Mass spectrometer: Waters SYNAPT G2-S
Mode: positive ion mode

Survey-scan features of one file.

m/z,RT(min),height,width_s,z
165.991,8.95,1.0e3,100,-
625.357,8.95,2.2e2,25,-
101.957,8.95,1.9e2,48,-
508.382,9.03,8.2e2,33,-
156.042,9.03,4.7e2,96,-
226.159,9.09,9.8e2,65,-
385.176,9.09,7.8e2,48,-
134.069,9.09,3.0e2,40,-
169.035,9.09,2.4e2,69,-
195.930,9.09,2.2e2,84,-
550.429,9.15,2.2e3,20,1
371.277,9.15,1.5e3,28,-
507.327,9.15,1.3e3,12,-
343.222,9.15,9.5e2,17,-
345.236,9.15,4.4e2,28,-
463.302,9.23,2.6e3,17,1
363.249,9.23,2.0e3,17,-
291.230,9.23,9.7e2,25,-
321.240,9.23,7.4e2,32,-
360.248,9.23,4.2e2,28,-
160.096,9.23,3.1e2,40,-
311.217,9.29,1.9e3,17,-
399.214,9.29,8.9e2,28,1
349.233,9.29,7.6e2,17,-
258.820,9.29,3.7e2,72,-
114.092,9.29,3.6e2,280,-
313.212,9.36,1.8e3,28,-
357.239,9.36,1.5e3,20,-
305.245,9.36,1.3e3,20,-
307.224,9.36,9.1e2,17,-
263.237,9.36,6.4e2,48,-
663.460,9.36,4.0e2,25,-
346.788,9.36,3.5e2,37,-
151.087,9.36,3.1e2,28,-
473.343,9.42,2.3e3,12,-
487.358,9.42,1.1e3,28,-
622.469,9.42,6.7e2,20,-
138.055,9.42,6.2e2,63,-
152.022,9.42,5.7e2,65,-
401.150,9.42,5.6e2,32,-
